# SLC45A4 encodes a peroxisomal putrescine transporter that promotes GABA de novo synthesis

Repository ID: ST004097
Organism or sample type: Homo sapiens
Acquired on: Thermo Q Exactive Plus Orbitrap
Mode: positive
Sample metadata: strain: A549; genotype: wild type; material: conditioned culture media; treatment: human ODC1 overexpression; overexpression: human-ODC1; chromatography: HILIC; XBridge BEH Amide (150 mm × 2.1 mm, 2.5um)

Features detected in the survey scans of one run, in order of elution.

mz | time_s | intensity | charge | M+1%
338.108 | 179 | 4.3e4 | - | -
176.997 | 179 | 1.1e5 | - | -
240.028 | 179 | 1.1e5 | - | -
289.293 | 179 | 4.4e4 | - | -
574.938 | 179 | 5.9e4 | - | -
276.003 | 179 | 4.0e4 | - | -
225.196 | 179 | 3.9e4 | - | -
598.914 | 180 | 2.0e5 | - | -
256.014 | 180 | 1.3e5 | - | -
668.822 | 180 | 8.3e4 | - | -
589.962 | 180 | 6.8e4 | - | -
610.931 | 180 | 6.7e4 | - | -
685.849 | 180 | 5.5e4 | - | -
596.914 | 180 | 5.1e4 | - | -
583.896 | 180 | 4.8e4 | - | -
584.858 | 180 | 3.8e4 | - | -
246.170 | 180 | 7.8e4 | - | -
127.073 | 180 | 3.8e4 | - | -
156.088 | 181 | 4.2e4 | - | -
482.405 | 181 | 4.3e4 | - | -
293.196 | 181 | 4.0e4 | - | -
94.066 | 181 | 3.9e4 | - | -
291.253 | 182 | 4.2e4 | - | -
192.138 | 183 | 4.4e4 | - | -
610.931 | 185 | 5.3e4 | - | -
400.254 | 185 | 3.9e4 | - | -
197.961 | 185 | 3.9e4 | - | -
366.139 | 186 | 4.1e4 | - | -
82.946 | 186 | 6.8e4 | - | -
181.134 | 186 | 3.8e4 | - | -
80.948 | 187 | 1.7e5 | - | -
214.943 | 187 | 6.8e4 | - | -
187.058 | 187 | 5.6e4 | - | -
182.067 | 187 | 8.9e4 | - | -
209.987 | 187 | 5.4e4 | - | -
233.099 | 187 | 4.9e4 | - | -
158.981 | 187 | 4.3e4 | - | -
141.066 | 187 | 3.9e4 | - | -
243.064 | 188 | 4.9e4 | - | -
168.961 | 188 | 4.4e4 | - | -
130.061 | 188 | 3.9e4 | - | -
211.984 | 188 | 3.8e4 | - | -
203.068 | 188 | 1.9e5 | - | -
139.061 | 188 | 1.6e5 | - | -
156.040 | 188 | 1.4e5 | - | -
350.327 | 188 | 5.2e4 | - | -
722.017 | 188 | 4.5e4 | - | -
216.940 | 188 | 4.0e4 | - | -
344.207 | 188 | 3.8e4 | - | -
118.061 | 188 | 4.6e4 | - | -
194.010 | 188 | 3.7e4 | - | -
116.046 | 189 | 8.2e4 | - | -
115.062 | 189 | 4.3e4 | - | -
158.056 | 189 | 7.4e4 | - | -
716.025 | 189 | 6.7e4 | - | -
113.035 | 189 | 6.3e4 | - | -
284.295 | 189 | 5.3e4 | - | -
287.100 | 190 | 5.8e4 | - | -
141.102 | 190 | 4.1e4 | - | -
304.285 | 190 | 4.0e4 | - | -
556.886 | 190 | 3.9e4 | - | -
217.979 | 190 | 5.9e4 | - | -
253.128 | 191 | 3.8e4 | - | -
391.054 | 191 | 3.8e4 | - | -
211.118 | 191 | 3.8e4 | - | -
209.138 | 192 | 4.2e4 | - | -
150.113 | 192 | 2.0e5 | - | -
710.071 | 192 | 4.4e4 | - | -
499.057 | 193 | 5.8e4 | - | -
497.060 | 193 | 4.0e4 | - | -
707.076 | 193 | 8.4e4 | - | -
223.046 | 193 | 5.6e4 | - | -
252.171 | 193 | 4.1e4 | - | -
712.067 | 194 | 1.0e5 | - | -
338.050 | 194 | 1.3e5 | - | -
340.047 | 194 | 1.0e5 | - | -
448.051 | 194 | 5.9e4 | - | -
721.055 | 194 | 5.4e4 | - | -
336.053 | 194 | 7.5e4 | - | -
305.157 | 194 | 4.1e4 | - | -
719.058 | 195 | 1.5e5 | - | -
446.054 | 195 | 8.7e4 | - | -
553.059 | 195 | 7.2e4 | - | -
554.057 | 195 | 5.7e4 | - | -
444.057 | 195 | 7.7e4 | - | -
552.060 | 197 | 8.0e4 | - | -
551.062 | 197 | 4.9e4 | - | -
179.041 | 197 | 3.9e4 | - | -
342.044 | 198 | 4.4e4 | - | -
177.044 | 198 | 3.9e4 | - | -
282.118 | 200 | 4.1e4 | - | -
96.056 | 200 | 3.8e4 | - | -
210.080 | 202 | 7.0e4 | - | -
251.041 | 202 | 4.4e4 | - | -
495.869 | 203 | 4.5e4 | - | -
156.102 | 203 | 4.2e4 | - | -
174.113 | 203 | 4.2e4 | - | -
141.041 | 203 | 1.5e5 | - | -
113.054 | 203 | 4.8e4 | - | -
250.057 | 203 | 8.1e4 | - | -
138.030 | 204 | 2.0e5 | - | -
232.047 | 204 | 6.9e4 | - | -
184.035 | 204 | 4.0e4 | - | -
174.957 | 204 | 8.1e4 | - | -
100.051 | 204 | 4.8e4 | - | -
249.073 | 205 | 1.4e5 | - | -
222.113 | 205 | 4.1e4 | - | -
144.040 | 205 | 1.8e5 | - | -
221.078 | 205 | 1.3e5 | - | -
241.094 | 205 | 6.3e4 | - | -
198.062 | 205 | 6.0e4 | - | -
222.062 | 205 | 5.7e4 | - | -
152.057 | 205 | 5.5e4 | - | -
344.207 | 205 | 4.5e4 | - | -
214.036 | 205 | 4.5e4 | - | -
210.041 | 205 | 3.9e4 | - | -
198.011 | 206 | 1.4e5 | - | -
215.983 | 206 | 9.7e4 | - | -
143.056 | 206 | 8.4e4 | - | -
140.045 | 206 | 6.3e4 | - | -
720.019 | 206 | 6.2e4 | - | -
179.057 | 206 | 4.2e4 | - | -
156.984 | 206 | 1.3e5 | - | -
183.051 | 206 | 9.7e4 | - | -
722.017 | 206 | 4.5e4 | - | -
297.217 | 206 | 1.1e5 | - | -
388.342 | 206 | 9.3e4 | - | -
718.022 | 206 | 8.1e4 | - | -
256.263 | 206 | 6.0e4 | - | -
137.046 | 207 | 2.0e5 | - | -
188.128 | 207 | 5.0e4 | - | -
167.118 | 207 | 4.4e4 | - | -
88.040 | 207 | 4.1e4 | - | -
95.024 | 207 | 4.0e4 | - | -
274.201 | 207 | 1.1e5 | - | -
189.074 | 207 | 7.0e4 | - | -
156.088 | 207 | 4.4e4 | - | -
714.028 | 207 | 3.7e4 | - | -
160.062 | 207 | 6.4e4 | - | -
243.083 | 207 | 4.3e4 | - | -
200.128 | 208 | 9.6e4 | - | -
243.064 | 208 | 5.3e4 | - | -
172.097 | 208 | 4.4e4 | - | -
199.073 | 208 | 4.0e4 | - | -
575.914 | 208 | 4.8e4 | - | -
228.196 | 208 | 4.5e4 | - | -
550.914 | 209 | 1.9e5 | - | -
201.073 | 209 | 1.5e5 | - | -
231.084 | 209 | 1.2e5 | - | -
275.110 | 209 | 5.7e4 | - | -
556.887 | 209 | 5.2e4 | - | -
366.139 | 209 | 4.5e4 | - | -
685.849 | 209 | 4.0e4 | - | -
198.185 | 209 | 4.0e4 | - | -
323.197 | 209 | 3.9e4 | - | -
553.894 | 209 | 3.8e4 | - | -
591.938 | 209 | 2.1e5 | 1 | 33
574.912 | 209 | 1.7e5 | - | -
555.890 | 209 | 1.6e5 | - | -
598.915 | 209 | 1.5e5 | 1 | 28
478.860 | 209 | 1.2e5 | - | -
612.942 | 209 | 1.2e5 | 1 | 51
567.941 | 209 | 1.1e5 | - | -
668.822 | 209 | 8.5e4 | - | -
512.895 | 209 | 7.3e4 | - | -
586.963 | 209 | 7.2e4 | - | -
533.886 | 209 | 7.0e4 | - | -
620.885 | 209 | 6.1e4 | - | -
596.913 | 209 | 5.6e4 | - | -
617.887 | 209 | 5.3e4 | - | -
369.223 | 209 | 4.3e4 | - | -
157.076 | 209 | 3.9e4 | - | -
206.100 | 210 | 8.2e4 | - | -
207.018 | 210 | 4.9e4 | - | -
201.997 | 210 | 3.9e4 | - | -
495.868 | 210 | 5.9e4 | - | -
216.940 | 211 | 4.2e4 | - | -
214.943 | 211 | 7.2e4 | - | -
301.056 | 213 | 4.7e4 | - | -
234.170 | 215 | 4.1e4 | - | -
482.405 | 216 | 3.8e4 | - | -
495.868 | 219 | 4.3e4 | - | -
213.160 | 219 | 3.9e4 | - | -
163.983 | 220 | 4.3e4 | - | -
135.114 | 221 | 3.9e4 | - | -
103.055 | 223 | 8.9e4 | - | -
138.055 | 223 | 8.8e4 | - | -
613.943 | 224 | 5.3e4 | - | -
600.922 | 224 | 5.2e4 | - | -
596.913 | 224 | 4.7e4 | - | -
124.024 | 224 | 4.0e4 | - | -
400.254 | 224 | 4.3e4 | - | -
183.062 | 225 | 4.1e4 | - | -
232.154 | 225 | 4.0e4 | - | -
258.030 | 227 | 4.6e4 | - | -
184.046 | 229 | 4.8e4 | - | -
200.034 | 230 | 1.1e5 | - | -
222.005 | 231 | 1.7e5 | - | -
488.395 | 231 | 5.5e4 | - | -
218.034 | 231 | 4.5e4 | - | -
